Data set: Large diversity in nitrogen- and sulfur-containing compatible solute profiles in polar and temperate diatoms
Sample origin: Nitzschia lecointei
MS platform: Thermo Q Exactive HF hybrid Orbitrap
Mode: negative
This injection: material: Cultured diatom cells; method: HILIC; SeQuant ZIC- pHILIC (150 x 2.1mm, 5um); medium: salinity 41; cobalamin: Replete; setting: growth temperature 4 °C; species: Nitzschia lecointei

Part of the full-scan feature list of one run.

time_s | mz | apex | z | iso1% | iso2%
1214 | 109.040 | 2.5e6 | - | - | -
1214 | 91.029 | 1.4e6 | - | - | -
1214 | 92.024 | 1.0e6 | - | - | -
1215 | 96.959 | 1.4e6 | - | - | -
1217 | 60.983 | 1.2e6 | - | - | -
1219 | 118.040 | 7.4e5 | - | - | -
1225 | 61.000 | 1.4e6 | - | - | -
1226 | 60.983 | 1.1e6 | - | - | -
1228 | 61.001 | 1.2e6 | - | - | -
1232 | 60.983 | 1.3e6 | - | - | -
1234 | 61.001 | 9.6e5 | - | - | -
1238 | 80.964 | 7.6e5 | - | - | -
1240 | 131.035 | 8.4e5 | - | - | -
1249 | 91.029 | 1.4e6 | - | - | -
1249 | 94.979 | 1.2e6 | - | - | -
1250 | 106.040 | 9.0e6 | 1 | 5 | -
1250 | 83.024 | 2.5e6 | - | - | -
1250 | 82.029 | 9.5e5 | - | - | -
1251 | 107.035 | 3.3e6 | - | - | -
1251 | 132.056 | 1.8e6 | 1 | 11 | -
1251 | 134.035 | 7.6e5 | - | - | -
1254 | 60.967 | 7.7e5 | - | - | -
1255 | 61.017 | 7.6e5 | - | - | -
1255 | 96.959 | 1.4e6 | - | - | -
1256 | 92.024 | 9.1e5 | - | - | -
1258 | 60.983 | 1.3e6 | - | - | -
1262 | 60.983 | 1.2e6 | - | - | -
1265 | 74.993 | 2.3e6 | - | - | -
1267 | 61.001 | 1.3e6 | - | - | -
1286 | 60.983 | 1.2e6 | - | - | -
1290 | 90.970 | 1.6e6 | - | - | -
1294 | 90.009 | 4.7e6 | - | - | -
1294 | 122.035 | 4.2e6 | - | - | -
1294 | 109.040 | 4.1e6 | - | - | -
1294 | 91.029 | 3.5e6 | - | - | -
1294 | 92.024 | 2.7e6 | - | - | -
1294 | 134.035 | 2.7e6 | - | - | -
1294 | 119.024 | 2.3e6 | - | - | -
1294 | 123.019 | 1.8e6 | - | - | -
1294 | 121.040 | 1.6e6 | - | - | -
1294 | 150.030 | 1.4e6 | - | - | -
1294 | 89.013 | 1.3e6 | - | - | -
1294 | 116.024 | 1.2e6 | - | - | -
1294 | 146.035 | 1.0e6 | - | - | -
1294 | 118.004 | 9.5e5 | - | - | -
1294 | 147.030 | 7.8e5 | - | - | -
1294 | 94.029 | 7.6e5 | - | - | -
1294 | 132.019 | 7.5e5 | - | - | -
1295 | 83.024 | 9.0e6 | 1 | 4 | -
1295 | 68.013 | 7.1e6 | - | - | -
1295 | 66.009 | 3.9e6 | - | - | -
1295 | 98.024 | 3.2e6 | - | - | -
1295 | 72.992 | 2.8e6 | - | - | -
1295 | 107.024 | 2.7e6 | - | - | -
1295 | 111.019 | 2.5e6 | - | - | -
1295 | 95.024 | 2.5e6 | - | - | -
1295 | 96.008 | 2.3e6 | - | - | -
1295 | 125.035 | 1.8e6 | - | - | -
1295 | 108.019 | 1.8e6 | - | - | -
1295 | 85.003 | 1.7e6 | - | - | -
1295 | 94.004 | 1.6e6 | - | - | -
1295 | 100.003 | 1.4e6 | - | - | -
1295 | 110.035 | 1.3e6 | - | - | -
1295 | 113.035 | 1.2e6 | - | - | -
1295 | 114.019 | 1.2e6 | - | - | -
1295 | 138.030 | 1.2e6 | - | - | -
1295 | 84.008 | 1.1e6 | - | - | -
1295 | 112.003 | 1.1e6 | - | - | -
1295 | 87.008 | 1.0e6 | - | - | -
1295 | 141.030 | 7.9e5 | - | - | -
1295 | 139.014 | 7.6e5 | - | - | -
1295 | 126.030 | 7.5e5 | - | - | -
